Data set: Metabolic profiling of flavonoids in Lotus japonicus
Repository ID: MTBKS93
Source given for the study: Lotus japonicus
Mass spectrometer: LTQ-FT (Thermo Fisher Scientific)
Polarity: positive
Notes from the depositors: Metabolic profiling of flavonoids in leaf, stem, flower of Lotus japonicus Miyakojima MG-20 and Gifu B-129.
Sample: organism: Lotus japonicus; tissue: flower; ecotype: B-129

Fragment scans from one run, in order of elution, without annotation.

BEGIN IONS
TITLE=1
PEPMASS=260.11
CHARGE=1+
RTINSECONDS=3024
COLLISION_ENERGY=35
98.05 100
99.02 6
242.11 51
243.07 6
END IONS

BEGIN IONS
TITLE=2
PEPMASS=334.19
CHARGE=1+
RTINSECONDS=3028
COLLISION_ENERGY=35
145.08 4
162.90 9
171.95 35
234.42 8
235.05 100
261.81 50
294.12 4
END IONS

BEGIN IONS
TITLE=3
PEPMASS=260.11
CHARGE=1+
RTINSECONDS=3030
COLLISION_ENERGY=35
98.05 100
99.00 7
140.16 5
242.11 51
243.16 7
END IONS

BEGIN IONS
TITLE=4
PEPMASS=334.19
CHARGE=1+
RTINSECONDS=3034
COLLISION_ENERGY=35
162.91 7
171.92 37
234.84 100
261.94 35
291.86 5
294.02 7
END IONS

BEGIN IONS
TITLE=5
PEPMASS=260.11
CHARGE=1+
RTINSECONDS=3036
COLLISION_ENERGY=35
98.09 100
99.14 8
242.11 59
243.08 8
END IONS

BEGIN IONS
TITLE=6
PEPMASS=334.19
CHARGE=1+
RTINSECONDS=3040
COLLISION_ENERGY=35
145.01 6
163.03 7
171.94 29
235.01 100
261.91 37
291.99 5
294.08 6
316.24 4
318.12 7
END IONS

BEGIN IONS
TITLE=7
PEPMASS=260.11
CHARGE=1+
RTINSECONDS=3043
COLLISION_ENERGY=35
98.06 100
99.08 7
242.10 60
243.14 7
END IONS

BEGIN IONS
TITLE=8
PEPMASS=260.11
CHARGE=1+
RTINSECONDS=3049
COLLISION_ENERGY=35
98.03 100
99.01 6
140.09 4
242.11 58
243.18 10
END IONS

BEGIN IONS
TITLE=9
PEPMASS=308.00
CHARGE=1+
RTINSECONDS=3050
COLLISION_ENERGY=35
174.97 13
177.07 23
202.02 37
208.02 7
209.10 13
237.87 4
244.09 90
245.11 27
265.95 69
266.96 6
279.98 100
281.11 11
END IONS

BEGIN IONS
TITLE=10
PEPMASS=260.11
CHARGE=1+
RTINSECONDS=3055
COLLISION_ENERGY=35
98.02 100
98.99 7
140.05 4
242.06 66
243.11 9
END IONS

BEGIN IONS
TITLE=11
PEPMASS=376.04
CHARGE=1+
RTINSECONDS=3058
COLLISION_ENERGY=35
307.98 100
308.99 11
END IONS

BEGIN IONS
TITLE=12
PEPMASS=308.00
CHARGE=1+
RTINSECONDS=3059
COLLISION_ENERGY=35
175.04 9
177.11 6
180.23 5
201.94 37
208.15 9
209.27 14
237.98 5
244.05 96
245.02 31
265.90 77
267.04 9
279.97 100
280.94 14
END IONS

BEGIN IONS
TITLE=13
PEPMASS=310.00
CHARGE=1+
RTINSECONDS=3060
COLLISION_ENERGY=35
175.00 4
177.04 15
201.92 15
203.02 6
204.08 24
208.08 5
209.14 10
210.18 5
211.19 4
244.06 39
245.10 23
246.04 67
247.02 19
267.15 10
267.93 58
268.97 7
280.00 4
281.07 14
282.02 100
283.01 13
END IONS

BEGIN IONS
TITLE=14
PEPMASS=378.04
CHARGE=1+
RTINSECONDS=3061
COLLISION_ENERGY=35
308.26 6
309.15 22
309.92 100
310.98 13
END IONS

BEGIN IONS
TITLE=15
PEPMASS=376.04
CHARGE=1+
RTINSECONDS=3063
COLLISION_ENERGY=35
307.97 100
308.97 10
END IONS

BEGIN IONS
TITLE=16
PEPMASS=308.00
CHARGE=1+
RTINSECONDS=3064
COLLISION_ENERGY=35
175.07 9
177.18 5
180.10 5
201.97 34
208.05 8
209.08 11
244.04 94
245.04 27
265.86 68
266.89 5
280.01 100
281.05 10
END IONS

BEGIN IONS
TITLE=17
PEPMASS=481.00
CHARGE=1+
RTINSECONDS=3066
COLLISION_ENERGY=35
439.06 14
440.00 100
441.00 17
457.54 11
END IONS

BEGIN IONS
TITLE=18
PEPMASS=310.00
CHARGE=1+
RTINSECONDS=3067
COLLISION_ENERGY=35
175.12 5
177.02 15
201.98 17
203.08 6
204.13 23
208.13 5
209.05 11
210.09 6
211.10 6
244.08 35
245.08 19
246.05 71
247.09 19
267.23 13
268.00 68
269.03 9
280.10 4
281.14 18
282.03 100
282.98 17
END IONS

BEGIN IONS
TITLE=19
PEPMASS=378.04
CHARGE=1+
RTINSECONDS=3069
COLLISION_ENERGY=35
309.23 24
309.99 100
310.99 14
END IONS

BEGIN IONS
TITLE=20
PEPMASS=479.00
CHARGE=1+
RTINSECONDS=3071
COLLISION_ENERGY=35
437.95 100
439.02 19
455.56 10
END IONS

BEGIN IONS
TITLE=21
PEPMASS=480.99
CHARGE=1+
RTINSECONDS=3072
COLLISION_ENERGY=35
438.35 100
439.44 27
440.10 89
455.61 7
456.86 4
457.56 10
END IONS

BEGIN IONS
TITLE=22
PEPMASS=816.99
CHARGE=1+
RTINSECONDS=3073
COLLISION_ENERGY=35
242.18 7
343.90 10
345.99 16
348.11 4
437.98 43
438.98 9
439.93 100
440.94 13
441.93 31
442.90 4
457.63 6
531.93 6
534.00 13
535.94 5
619.05 5
END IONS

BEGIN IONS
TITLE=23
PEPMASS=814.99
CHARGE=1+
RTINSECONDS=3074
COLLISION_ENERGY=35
242.15 8
244.10 5
343.95 16
345.97 14
438.00 100
439.01 14
439.94 96
440.92 12
441.98 22
455.48 7
457.56 7
532.08 11
534.04 16
617.18 7
618.92 7
END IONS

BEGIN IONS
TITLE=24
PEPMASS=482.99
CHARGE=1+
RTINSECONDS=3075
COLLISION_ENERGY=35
440.04 43
441.11 44
441.96 100
442.93 18
457.48 4
459.51 10
END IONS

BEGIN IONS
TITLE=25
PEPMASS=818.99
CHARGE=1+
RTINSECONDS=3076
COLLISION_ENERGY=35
242.21 7
244.23 5
343.99 4
345.96 16
348.04 15
349.03 5
437.99 19
439.20 11
439.95 100
440.97 23
441.91 89
443.00 12
444.07 19
457.60 7
459.56 8
533.98 11
535.88 7
619.17 4
620.00 5
621.11 7
END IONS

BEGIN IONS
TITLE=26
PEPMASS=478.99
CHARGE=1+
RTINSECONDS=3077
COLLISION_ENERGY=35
437.99 100
439.00 16
455.66 8
END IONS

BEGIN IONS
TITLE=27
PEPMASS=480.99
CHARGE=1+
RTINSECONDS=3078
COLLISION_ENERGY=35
438.04 33
439.18 16
440.02 100
440.97 17
457.59 9
END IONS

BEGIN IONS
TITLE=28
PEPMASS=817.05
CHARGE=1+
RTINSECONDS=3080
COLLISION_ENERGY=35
242.07 7
343.98 9
346.01 15
348.09 6
438.03 43
439.18 13
440.03 100
440.99 15
441.91 35
442.93 4
457.52 6
531.97 6
533.87 17
535.92 5
619.02 6
END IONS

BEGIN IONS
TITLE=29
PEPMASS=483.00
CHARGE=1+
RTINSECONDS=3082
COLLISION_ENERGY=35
439.99 25
440.99 31
441.97 100
442.97 13
459.57 9
END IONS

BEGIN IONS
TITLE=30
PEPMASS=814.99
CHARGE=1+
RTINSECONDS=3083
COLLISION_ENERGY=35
242.09 10
343.93 13
345.95 15
437.93 89
438.86 10
439.90 100
440.95 10
442.00 13
455.59 6
457.26 6
531.96 12
534.00 14
535.97 4
617.05 4
619.10 5
END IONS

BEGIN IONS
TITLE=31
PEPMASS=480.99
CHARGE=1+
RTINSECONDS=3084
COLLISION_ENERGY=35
437.96 12
439.13 16
439.97 100
441.02 16
457.61 10
END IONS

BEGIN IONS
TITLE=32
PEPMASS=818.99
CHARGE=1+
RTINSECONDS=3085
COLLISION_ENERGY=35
242.09 7
244.19 5
343.99 8
345.97 19
348.12 11
437.95 20
439.91 100
440.95 18
441.97 85
443.03 13
443.96 13
457.48 8
459.46 7
533.91 16
535.95 11
619.07 5
621.03 5
END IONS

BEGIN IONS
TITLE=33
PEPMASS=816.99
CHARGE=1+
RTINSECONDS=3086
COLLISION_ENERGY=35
242.10 10
244.07 5
343.94 8
345.91 19
348.06 6
437.93 43
439.06 15
439.89 100
441.01 18
441.93 37
443.07 4
457.72 6
531.99 7
533.87 11
535.83 6
619.17 5
END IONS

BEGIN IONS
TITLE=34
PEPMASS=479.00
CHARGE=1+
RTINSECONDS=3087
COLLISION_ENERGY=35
437.99 100
438.93 17
455.57 9
END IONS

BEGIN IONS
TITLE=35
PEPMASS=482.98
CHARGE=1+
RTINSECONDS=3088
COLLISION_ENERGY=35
439.96 46
440.98 32
441.97 100
442.99 16
457.49 6
459.42 10
END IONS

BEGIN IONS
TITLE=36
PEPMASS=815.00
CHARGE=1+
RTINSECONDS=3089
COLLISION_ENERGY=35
242.16 6
343.96 17
346.04 14
437.96 92
438.98 15
440.02 100
440.95 12
442.05 23
455.32 6
457.50 9
531.92 14
532.92 5
533.96 14
617.03 6
619.11 5
END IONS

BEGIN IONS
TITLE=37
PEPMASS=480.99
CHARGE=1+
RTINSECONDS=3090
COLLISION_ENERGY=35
438.07 47
439.20 16
440.02 100
440.99 17
455.64 4
457.59 8
END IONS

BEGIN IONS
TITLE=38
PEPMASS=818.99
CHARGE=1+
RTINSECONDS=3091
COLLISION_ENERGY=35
242.11 6
244.11 4
344.06 6
346.02 15
347.98 11
438.03 18
439.21 7
440.04 100
440.99 20
441.94 87
442.95 12
443.92 12
457.52 6
459.59 6
533.99 14
535.90 11
619.08 5
621.00 5
END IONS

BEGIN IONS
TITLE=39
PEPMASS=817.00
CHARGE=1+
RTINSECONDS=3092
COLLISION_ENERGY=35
242.12 7
344.02 9
346.06 16
348.08 5
438.00 46
439.16 13
440.02 100
440.99 16
441.94 42
442.86 6
531.95 7
533.97 11
536.00 8
END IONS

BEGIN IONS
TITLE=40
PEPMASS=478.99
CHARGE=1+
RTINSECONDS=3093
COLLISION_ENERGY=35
437.93 100
438.92 16
455.53 10
END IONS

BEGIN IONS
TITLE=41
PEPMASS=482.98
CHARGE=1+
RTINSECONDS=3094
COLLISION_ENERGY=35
440.02 35
441.13 48
441.96 100
443.02 21
459.52 10
END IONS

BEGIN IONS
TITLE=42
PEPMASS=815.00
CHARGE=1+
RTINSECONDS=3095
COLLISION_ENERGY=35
242.00 11
341.96 4
344.03 20
346.00 13
348.05 5
437.96 84
438.98 19
439.96 100
440.98 14
441.92 20
532.02 13
533.08 5
534.02 18
617.07 6
619.09 5
END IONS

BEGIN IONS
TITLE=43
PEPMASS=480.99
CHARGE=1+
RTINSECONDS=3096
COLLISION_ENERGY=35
438.06 56
439.20 16
440.01 100
440.93 16
455.55 5
457.09 7
457.75 5
END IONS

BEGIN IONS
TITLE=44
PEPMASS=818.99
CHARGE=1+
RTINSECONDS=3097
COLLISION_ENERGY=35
242.10 6
244.18 5
344.01 5
345.98 17
347.96 12
438.00 19
438.99 5
439.97 100
440.99 19
441.91 80
442.92 11
444.01 10
457.60 7
459.59 5
534.01 13
535.92 12
619.04 6
621.04 5
END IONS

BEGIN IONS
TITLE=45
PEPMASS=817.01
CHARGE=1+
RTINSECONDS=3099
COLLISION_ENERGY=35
242.19 5
244.15 5
343.94 9
346.02 14
348.01 6
437.95 39
439.15 13
439.96 100
440.96 18
442.09 49
443.13 5
444.11 4
457.59 5
531.94 9
533.96 14
END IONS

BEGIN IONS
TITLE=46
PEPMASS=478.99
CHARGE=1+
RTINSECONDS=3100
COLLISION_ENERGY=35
438.03 100
438.93 16
455.48 9
END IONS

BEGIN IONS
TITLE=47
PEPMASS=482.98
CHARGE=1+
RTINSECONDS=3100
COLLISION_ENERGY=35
440.12 100
441.00 14
441.96 44
457.57 7
END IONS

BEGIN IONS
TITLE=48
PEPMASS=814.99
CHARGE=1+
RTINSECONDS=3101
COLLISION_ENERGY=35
242.18 8
244.12 4
342.02 5
343.96 21
346.01 14
437.97 99
439.12 16
440.02 100
441.05 14
441.95 19
455.42 6
457.28 6
531.95 14
533.98 16
617.10 6
619.17 7
END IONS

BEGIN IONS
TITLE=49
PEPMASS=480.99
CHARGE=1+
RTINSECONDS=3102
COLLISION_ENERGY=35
438.00 44
439.24 23
439.99 100
441.02 16
455.63 4
457.57 11
END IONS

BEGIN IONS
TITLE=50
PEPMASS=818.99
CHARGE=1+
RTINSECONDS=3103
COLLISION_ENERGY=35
242.13 5
346.07 15
347.97 11
437.97 14
438.97 6
439.99 75
440.97 19
441.96 100
443.06 15
443.97 13
457.75 6
459.83 5
533.81 13
535.05 7
536.01 11
619.21 6
620.29 5
620.96 7
END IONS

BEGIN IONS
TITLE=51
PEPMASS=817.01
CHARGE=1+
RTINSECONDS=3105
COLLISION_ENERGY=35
242.07 5
344.12 9
346.06 15
347.88 5
438.06 45
439.07 9
440.01 100
441.13 15
441.96 41
457.75 4
531.87 5
533.96 13
536.02 4
619.30 7
END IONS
